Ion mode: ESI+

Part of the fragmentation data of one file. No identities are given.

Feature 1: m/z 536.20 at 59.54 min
MZ, INTENSITY (%)
536.200, 100
